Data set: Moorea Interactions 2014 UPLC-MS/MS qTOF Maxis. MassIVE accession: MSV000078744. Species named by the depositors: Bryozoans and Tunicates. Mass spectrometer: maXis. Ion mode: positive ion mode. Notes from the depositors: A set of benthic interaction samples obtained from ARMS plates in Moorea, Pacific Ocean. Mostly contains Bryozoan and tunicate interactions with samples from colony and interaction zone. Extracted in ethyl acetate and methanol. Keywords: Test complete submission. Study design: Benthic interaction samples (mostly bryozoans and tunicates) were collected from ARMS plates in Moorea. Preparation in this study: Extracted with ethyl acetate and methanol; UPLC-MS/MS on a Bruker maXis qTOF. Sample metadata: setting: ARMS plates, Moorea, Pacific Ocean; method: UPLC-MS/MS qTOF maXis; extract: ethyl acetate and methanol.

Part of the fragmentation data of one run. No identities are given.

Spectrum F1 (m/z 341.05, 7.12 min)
99.90:350 102.87:359 112.92:529 121.02:384 129.44:393 133.01:333 138.44:871 141.94:435 144.11:324 149.00:324 150.75:461 157.44:376 157.93:393 166.44:563 168.90:350 176.16:384 178.89:324 183.96:333 184.00:478 197.93:350 201.93:444 206.90:367 207.77:410 214.02:427 245.76:350 246.92:410 250.94:435 255.09:427 263.94:367 265.44:521 268.94:521 272.91:376 276.17:333 325.97:367 340.96:384 341.05:999

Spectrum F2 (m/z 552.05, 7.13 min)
70.36:86 97.06:80 99.26:80 103.82:88 104.04:78 105.05:78 111.04:120 112.99:92 117.01:82 133.89:80 147.38:92 179.99:78 180.98:78 183.95:999 184.96:273 204.95:82 260.92:84 292.48:116 340.96:142 340.98:106 341.96:104 369.09:84 392.96:86 400.05:80 409.04:80 420.97:84 434.62:88 448.93:90 464.05:112 480.99:114 491.93:86 501.75:82 525.47:88 549.03:90 552.04:152 552.17:82

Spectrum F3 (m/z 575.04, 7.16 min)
95.30:464 104.04:330 131.91:322 143.97:283 163.04:307 199.04:448 234.98:448 247.05:330 255.01:315 261.14:307 262.96:299 275.47:354 280.50:378 288.75:393 297.07:440 301.97:354 310.70:291 325.66:338 344.02:448 370.65:307 376.01:330 379.54:322 412.95:440 414.58:425 422.98:299 424.97:330 444.55:322 464.05:354 471.04:385 508.05:291 535.98:378 573.00:291 573.20:291 574.95:456 574.99:299 575.04:999

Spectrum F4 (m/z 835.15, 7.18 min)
55.99:109 82.68:59 104.04:69 122.80:116 125.97:66 138.35:98 183.96:999 184.96:67 185.96:72 187.03:62 194.93:82 203.96:71 226.80:72 234.98:86 240.07:91 246.83:72 246.90:62 275.76:61 304.04:79 341.00:77 346.97:92 406.92:92 462.00:62 506.03:67 511.49:96 563.00:67 564.85:76 647.18:66 659.25:96 670.07:61 671.20:66 699.22:61 713.01:98 744.99:72 775.04:62 832.10:69

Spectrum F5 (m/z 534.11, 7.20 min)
49.07:259 62.25:297 71.37:264 95.02:240 141.46:269 150.98:250 183.95:245 219.06:221 222.96:236 256.10:999 259.01:273 260.47:240 263.95:226 267.04:264 272.84:250 280.92:231 301.94:264 326.98:236 340.97:372 372.11:231 378.01:221 382.01:339 383.49:226 384.59:236 394.76:240 396.11:254 402.55:245 402.95:231 409.05:221 464.05:236 473.00:556 474.99:288 490.97:250 531.04:853 532.04:608 534.11:716

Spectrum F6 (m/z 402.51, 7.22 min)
46.86:239 102.98:210 105.02:219 127.07:229 131.01:258 138.30:214 146.99:249 150.98:219 151.10:312 162.91:249 167.56:219 171.03:234 183.95:351 184.96:234 198.84:219 226.51:268 253.46:278 254.61:239 257.08:229 262.50:244 263.90:205 269.48:278 278.68:234 284.99:414 286.99:253 290.02:341 291.03:234 303.02:375 316.89:253 317.01:273 340.96:999 341.96:341 400.05:653 400.12:302 400.99:258 402.13:453

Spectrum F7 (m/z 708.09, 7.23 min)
104.04:87 126.09:68 135.04:87 139.89:62 161.98:72 165.06:72 175.03:68 177.96:81 183.95:999 187.96:68 199.02:64 224.54:62 226.19:65 239.27:72 281.47:75 282.11:59 288.81:65 312.13:68 370.67:65 376.02:103 376.98:59 414.59:64 416.04:62 421.92:64 425.00:62 426.00:72 428.91:59 441.02:62 454.88:67 462.96:59 524.46:67 562.42:62 652.89:64 706.10:61 706.52:65 708.08:290

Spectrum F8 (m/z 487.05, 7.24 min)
103.91:214 110.55:184 122.03:298 122.96:179 129.97:204 132.00:179 143.99:194 151.02:184 178.98:234 196.95:184 208.94:199 218.78:239 247.85:214 251.40:224 256.11:199 257.89:283 260.99:249 269.98:219 277.01:214 284.99:219 292.98:209 303.04:199 309.94:214 333.96:209 340.67:204 348.01:234 357.02:214 360.96:204 387.90:229 406.55:333 420.95:224 421.55:194 439.00:189 475.78:189 486.95:239 487.05:999

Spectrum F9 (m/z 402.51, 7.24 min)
48.72:94 104.04:84 109.04:80 124.92:79 134.82:79 152.96:99 154.91:77 183.96:347 194.95:84 219.02:79 220.44:82 251.49:102 260.98:92 269.48:90 269.68:107 270.92:105 271.08:104 288.95:85 290.02:158 307.49:87 311.09:140 313.42:79 329.87:84 340.96:999 341.97:100 342.94:95 343.97:136 344.95:161 373.01:92 382.15:82 383.14:80 384.03:95 399.06:138 400.05:281 402.14:153 402.50:169

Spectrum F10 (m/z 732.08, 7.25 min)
99.50:74 127.04:78 127.07:68 133.89:69 144.41:78 146.89:77 150.87:63 154.88:66 179.00:65 183.96:999 184.96:74 194.88:72 217.02:71 254.88:80 268.78:74 291.06:63 358.99:61 359.03:243 367.95:72 376.00:69 379.09:71 380.96:74 398.95:75 400.99:63 430.99:69 442.64:72 460.98:61 469.68:63 476.90:77 492.85:63 547.09:81 549.18:115 605.73:71 662.80:69 730.05:81 732.09:126

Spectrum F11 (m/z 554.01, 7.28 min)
77.92:594 163.01:851 207.08:567 220.79:783 244.96:675 250.93:716 256.10:661 263.00:594 263.96:621 284.11:648 290.02:999 296.99:554 302.01:864 336.99:756 357.47:675 360.13:661 368.11:567 380.92:742 387.92:729 400.93:554 401.42:607 402.50:661 409.03:554 429.54:635 450.02:567 461.58:729 464.05:621 526.94:837 534.95:621 550.71:567 550.91:607 550.95:635 551.01:635 551.92:554 552.02:607 554.01:675

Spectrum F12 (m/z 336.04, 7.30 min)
49.22:206 51.69:140 61.17:107 90.88:119 105.67:115 128.02:127 132.94:127 134.92:127 138.69:173 140.90:132 154.02:173 158.95:185 162.89:214 172.85:181 175.00:111 182.01:148 194.95:173 200.53:156 200.73:164 204.90:173 207.76:226 223.98:999 224.99:197 234.86:132 246.99:222 268.94:127 274.85:140 288.71:119 290.98:148 294.73:148 304.07:140 306.01:189 308.98:164 316.01:136 326.96:140 336.05:296

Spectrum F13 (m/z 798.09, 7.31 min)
48.45:77 56.46:101 62.11:85 74.76:59 86.15:76 104.05:83 135.57:79 146.88:73 157.60:76 164.18:67 181.12:67 181.73:86 183.96:999 184.96:143 207.87:65 226.80:58 361.03:70 376.02:113 377.04:61 379.81:91 399.05:56 407.05:58 455.93:58 543.00:76 587.17:61 599.88:68 619.13:64 625.06:85 634.37:70 741.00:71 742.06:89 751.01:65 782.13:73 795.09:83 796.15:58 798.08:97

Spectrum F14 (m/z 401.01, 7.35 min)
66.57:293 84.37:293 102.27:247 104.04:235 124.92:637 130.44:264 136.97:241 160.92:287 162.85:247 183.95:517 184.89:299 198.94:235 199.75:247 202.09:276 203.05:235 208.25:258 229.95:258 240.93:247 242.92:235 243.47:287 252.35:247 254.43:270 263.74:235 284.10:276 302.99:264 319.99:299 323.88:281 327.52:276 333.58:287 340.96:999 341.96:568 342.98:442 349.43:281 358.03:235 398.18:362 399.05:861

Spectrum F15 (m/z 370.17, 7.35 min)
69.77:152 101.99:143 127.98:152 130.98:164 145.01:190 157.00:207 159.93:190 165.42:185 170.08:190 174.08:181 177.03:211 183.96:173 184.09:219 185.12:181 192.53:169 195.02:190 195.96:152 201.96:190 222.96:177 230.10:181 231.03:160 249.92:177 256.11:253 256.14:185 266.99:139 268.71:139 301.01:160 302.99:156 306.70:185 313.00:156 324.11:169 331.00:152 340.96:169 341.01:185 368.19:426 370.17:999

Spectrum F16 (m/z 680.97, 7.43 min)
85.74:180 100.01:170 104.04:157 126.62:157 146.01:210 171.92:170 183.96:269 203.02:167 243.00:167 256.10:223 258.94:144 325.06:160 334.13:147 338.97:160 340.96:151 346.97:239 349.04:341 350.03:318 353.04:999 353.09:197 354.04:403 412.92:210 447.00:193 460.93:154 476.87:183 497.15:167 509.25:157 513.86:151 598.02:147 617.10:157 619.96:160 622.95:154 626.91:160 670.11:157 678.98:242 680.98:472

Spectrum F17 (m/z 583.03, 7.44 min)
91.00:278 93.01:360 113.79:402 121.02:284 131.00:260 142.99:272 145.01:284 154.91:248 168.99:325 171.01:420 175.03:319 177.04:278 183.95:307 201.04:349 203.01:260 249.95:254 258.03:266 284.12:272 297.99:260 300.96:337 302.01:999 303.02:272 313.99:260 317.69:319 338.96:307 345.04:254 352.94:248 354.99:260 402.50:284 423.04:313 430.53:260 469.41:260 504.00:307 524.98:260 580.99:349 583.01:633

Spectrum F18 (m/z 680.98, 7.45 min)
124.51:167 127.07:174 131.00:160 144.30:167 183.96:379 184.96:181 185.96:147 238.97:181 257.01:140 278.99:153 286.99:150 290.97:143 293.87:153 295.02:153 313.08:140 317.89:153 335.03:150 345.00:143 346.97:167 353.00:157 353.04:999 354.05:280 388.00:170 391.13:157 428.87:143 458.92:177 580.86:157 589.40:143 596.44:157 620.99:174 623.00:147 648.96:147 662.97:140 677.95:164 678.07:164 680.98:406

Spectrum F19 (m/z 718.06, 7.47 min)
52.27:45 75.53:48 101.32:47 107.11:47 108.12:45 111.97:45 149.27:46 175.94:45 178.95:42 183.96:378 184.96:48 197.99:54 219.03:50 223.89:44 252.02:46 327.08:43 342.00:42 342.99:54 362.04:43 387.99:999 388.99:384 390.00:47 394.01:57 402.52:45 403.01:78 403.52:42 404.99:43 406.97:53 418.01:56 423.50:50 443.00:44 447.05:45 477.01:50 478.02:50 495.44:43 535.17:62

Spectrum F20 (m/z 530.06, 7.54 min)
48.75:300 111.01:271 132.98:254 176.88:300 192.00:300 197.13:283 206.07:208 228.09:797 228.20:347 229.06:266 229.09:260 229.63:260 230.10:300 241.42:243 272.95:248 304.07:208 333.43:225 334.99:208 340.96:323 350.00:260 355.02:237 358.95:260 379.02:358 410.92:225 412.11:231 416.93:214 416.97:318 449.94:231 464.05:219 473.06:237 474.98:277 487.06:289 500.96:289 510.06:219 530.00:271 530.06:999

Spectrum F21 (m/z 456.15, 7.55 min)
62.04:177 67.24:156 99.74:166 103.02:149 129.01:153 154.41:173 158.95:246 159.00:146 159.43:163 163.04:153 168.81:166 174.03:232 174.87:180 188.84:180 200.07:999 207.01:153 214.98:146 218.08:177 231.06:146 252.40:208 253.45:201 254.93:229 257.49:177 260.98:194 263.97:170 274.02:170 274.10:146 276.42:146 283.08:808 284.08:524 299.67:153 331.00:184 365.43:153 366.98:180 386.91:156 456.14:371

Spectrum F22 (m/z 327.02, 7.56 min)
97.91:999 98.91:306 104.93:296 105.00:438 107.84:428 117.00:408 132.02:275 137.01:530 138.43:265 139.89:92 140.96:377 141.98:357 145.01:408 145.76:449 146.99:428 175.03:398 180.98:550 184.01:438 189.85:459 209.02:500 210.90:408 242.99:489 244.76:387 263.73:336 276.98:357 285.11:82 286.99:214 313.97:449 314.96:459

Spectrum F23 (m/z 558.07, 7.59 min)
62.74:199 97.04:213 104.04:246 139.89:246 148.03:251 151.02:189 185.92:241 202.84:213 226.79:199 256.10:743 257.11:223 269.49:199 276.96:189 279.74:246 284.12:246 302.92:218 304.06:223 322.06:237 336.98:189 340.96:525 363.00:218 365.65:279 367.12:189 393.54:208 400.04:227 400.52:246 402.50:365 403.01:199 422.04:270 443.04:241 464.05:298 476.90:256 499.99:189 501.00:331 504.93:194 558.07:999

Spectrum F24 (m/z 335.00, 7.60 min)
52.81:57 54.34:57 78.29:69 80.22:54 82.38:73 92.00:76 99.15:59 102.98:85 106.72:63 110.90:89 120.73:82 122.45:75 135.00:63 139.53:66 151.01:70 152.01:61 160.43:59 162.83:82 164.00:69 166.00:60 182.00:64 188.96:59 190.87:56 194.96:149 211.54:54 215.95:86 223.98:999 224.99:156 225.98:60 228.95:83 239.91:61 254.72:63 266.43:57 275.96:60 284.11:56 331.01:63

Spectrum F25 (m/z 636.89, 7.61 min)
109.03:352 121.02:347 123.04:260 147.02:294 183.95:445 242.87:243 250.97:243 259.03:866 260.82:237 266.10:277 275.00:445 276.93:271 276.99:271 304.07:462 304.10:237 307.02:254 310.96:283 335.00:375 353.04:629 354.05:306 380.96:243 382.73:248 392.83:439 393.95:289 410.74:294 472.97:254 524.84:832 532.75:289 553.90:318 575.78:248 580.87:999 581.87:399 633.03:277 634.98:243 636.89:820 637.01:462

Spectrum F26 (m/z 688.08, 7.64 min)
61.85:341 165.94:333 174.32:333 183.96:999 184.96:349 197.00:349 203.96:720 238.05:364 241.98:341 266.88:349 281.12:395 286.97:403 293.10:364 303.00:341 304.94:325 310.99:426 311.06:666 311.09:496 312.05:325 318.03:372 325.05:380 336.02:333 336.88:341 353.03:643 354.05:441 361.05:341 367.00:341 370.88:341 377.08:341 378.04:333 387.45:449 389.97:333 449.99:619 506.02:349 572.43:372 607.03:380

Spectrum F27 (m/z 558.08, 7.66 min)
109.03:70 162.85:79 166.44:84 186.53:67 192.84:68 222.95:64 226.80:75 229.00:79 234.98:76 237.12:65 251.99:64 256.10:999 257.10:224 257.89:76 293.80:71 340.29:76 340.96:78 340.99:81 342.06:64 342.97:62 346.89:70 367.99:65 372.65:71 398.03:122 400.04:68 402.50:71 425.13:65 447.91:94 464.05:68 467.07:73 475.01:75 493.03:68 514.90:67 557.93:70 558.01:68 558.08:821

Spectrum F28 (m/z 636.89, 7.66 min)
101.42:168 109.03:222 121.02:168 166.99:197 195.95:218 230.76:176 240.76:180 249.26:197 252.98:235 253.66:273 259.02:357 260.97:222 263.03:243 269.99:180 275.00:319 278.98:180 303.22:218 304.07:613 349.99:180 353.04:327 378.14:180 389.95:193 392.83:243 396.02:176 469.81:273 487.52:206 502.49:218 524.84:273 578.85:176 580.87:999 581.87:294 582.97:172 634.04:315 635.02:348 636.90:508 637.04:311

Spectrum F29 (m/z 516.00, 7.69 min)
73.59:483 95.03:542 110.30:381 172.42:356 178.01:364 183.96:356 184.96:356 201.99:364 207.97:356 212.10:432 227.94:364 231.00:576 237.99:356 246.83:440 247.97:694 250.92:339 266.99:372 280.49:381 282.09:347 285.05:356 287.92:356 324.95:517 342.97:372 343.96:618 344.97:356 347.96:364 350.02:372 363.89:339 406.00:466 406.92:364 414.06:339 430.94:339 456.02:398 473.00:686 493.07:372 516.00:999

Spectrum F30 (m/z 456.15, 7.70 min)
67.00:120 81.81:97 138.69:91 141.23:99 143.91:101 149.04:116 183.96:136 199.95:99 200.07:999 200.10:110 201.08:215 219.98:101 227.05:145 245.99:112 251.99:108 252.98:112 256.10:93 260.53:108 273.50:120 283.08:968 284.08:248 295.00:201 299.23:136 313.00:155 313.11:97 327.06:114 331.15:105 340.96:105 342.96:95 345.01:122 353.00:101 358.20:122 387.04:112 418.84:95 433.51:97 456.14:230

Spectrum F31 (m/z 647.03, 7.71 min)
53.04:118 100.66:103 104.04:101 109.97:97 120.89:123 123.04:101 137.04:95 148.67:110 170.95:88 183.96:172 205.93:110 251.00:105 252.97:93 277.49:90 310.99:110 321.00:105 333.01:93 333.05:103 333.07:105 334.30:114 335.00:999 336.01:217 336.89:142 342.97:226 362.94:101 382.01:151 387.94:116 390.97:97 402.51:97 492.02:97 523.09:97 528.83:129 587.97:105 600.98:108 612.51:97 647.04:93

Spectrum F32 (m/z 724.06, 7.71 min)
51.99:153 65.20:181 92.00:157 109.57:218 131.01:177 134.74:181 135.04:167 141.08:188 156.35:170 175.95:177 183.95:999 189.01:150 247.05:164 302.95:157 311.05:194 335.01:211 353.93:157 354.05:181 361.04:634 364.03:283 400.99:153 401.98:167 402.96:160 403.03:167 406.98:147 408.49:198 409.54:164 418.64:181 543.10:147 583.14:382 583.19:147 666.97:167 669.01:150 678.91:153 679.04:153 681.05:150

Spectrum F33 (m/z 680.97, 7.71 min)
53.64:204 113.05:226 149.04:204 168.33:269 183.78:191 183.95:912 183.98:230 184.95:209 194.98:330 267.60:235 270.80:226 319.10:226 322.00:217 335.00:330 348.99:269 349.99:195 350.91:191 351.10:209 353.04:999 354.04:395 365.05:200 393.00:200 429.03:213 436.91:226 480.87:191 509.18:209 513.81:248 526.97:191 528.00:191 529.01:243 536.17:243 589.98:195 662.91:200 678.21:187 678.99:652 680.97:356

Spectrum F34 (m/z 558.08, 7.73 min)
84.43:107 131.45:91 136.03:102 169.19:109 188.96:82 190.90:91 192.02:82 206.06:83 209.32:89 219.03:85 222.80:78 234.99:93 239.03:93 242.91:80 250.49:96 256.10:999 256.13:200 257.10:215 276.96:96 294.98:78 302.83:80 327.01:89 353.03:82 355.98:83 376.21:96 387.97:89 408.97:80 421.03:89 422.95:82 425.05:107 427.53:93 430.03:106 475.00:102 519.06:87 557.90:104 558.07:995

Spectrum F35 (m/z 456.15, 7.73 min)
70.46:71 85.04:91 119.98:75 128.97:88 143.99:78 145.01:68 149.00:73 152.95:70 158.95:91 165.74:83 179.03:88 181.98:73 198.85:83 200.07:999 201.08:187 212.94:75 218.08:75 218.13:78 221.90:107 253.48:93 267.09:65 268.35:73 268.95:84 271.91:78 282.93:75 283.08:712 284.08:275 313.00:210 321.93:65 331.00:162 340.96:130 343.97:65 360.98:68 395.79:67 402.51:78 456.15:547

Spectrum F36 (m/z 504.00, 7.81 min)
95.03:365 152.03:263 164.99:257 180.99:269 183.98:293 194.98:299 196.45:347 196.95:269 205.02:335 206.92:275 218.96:263 234.62:323 234.99:311 235.97:371 242.30:287 250.62:317 253.98:245 282.03:245 287.01:269 290.97:257 297.03:305 335.00:257 353.92:257 358.37:335 379.00:245 391.95:449 404.55:251 434.94:263 436.96:245 445.02:317 452.93:257 501.05:999 501.99:461 502.05:449 504.01:407 504.09:281

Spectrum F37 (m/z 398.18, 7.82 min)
127.00:104 135.04:98 136.03:81 147.02:98 152.96:215 160.60:125 160.99:77 164.01:96 174.99:138 183.97:85 192.95:87 210.98:102 217.65:111 243.05:100 247.08:108 249.12:81 260.50:85 267.99:77 274.95:93 299.96:91 310.67:94 313.01:77 315.01:89 318.99:98 327.00:102 332.98:79 338.05:85 339.51:77 339.94:108 340.95:94 346.96:87 379.53:144 394.97:89 396.50:83 398.03:87 398.18:999

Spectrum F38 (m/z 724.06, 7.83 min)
95.75:202 134.92:261 145.91:187 183.95:999 185.96:176 186.01:187 258.99:173 323.06:191 342.98:298 350.87:169 361.04:294 362.04:173 364.02:330 364.06:173 372.99:187 384.93:173 402.51:198 411.00:309 413.00:173 419.00:217 419.87:202 420.96:187 421.94:180 422.96:253 427.92:187 439.03:202 441.02:235 462.02:202 480.97:191 552.15:187 665.90:294 680.98:184 682.91:345 683.90:253 720.94:239 724.07:287

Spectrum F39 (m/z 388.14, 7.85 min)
48.35:134 91.00:93 92.00:98 115.98:120 117.98:107 120.73:95 124.92:154 136.83:125 137.00:105 147.75:93 150.97:98 152.92:142 164.95:110 165.96:107 176.00:93 184.92:130 190.93:127 224.96:103 243.45:117 244.90:95 271.09:120 286.95:98 296.14:501 297.15:308 305.08:103 329.00:117 342.97:999 343.01:183 343.94:147 343.98:257 344.97:95 360.97:164 361.97:252 363.92:98 388.01:117 388.14:403

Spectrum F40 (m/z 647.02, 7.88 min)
128.98:224 173.01:171 183.95:265 187.66:212 187.79:175 193.76:224 207.00:204 209.00:212 223.03:216 224.02:208 281.12:179 297.45:249 302.97:200 306.95:204 316.79:204 320.97:179 335.01:999 335.97:171 336.01:171 342.97:844 343.97:236 348.99:196 358.32:265 360.97:277 362.04:224 364.94:171 383.10:241 423.03:192 450.87:188 459.98:179 513.02:171 566.93:188 606.94:171 643.83:175 643.96:188 644.80:188
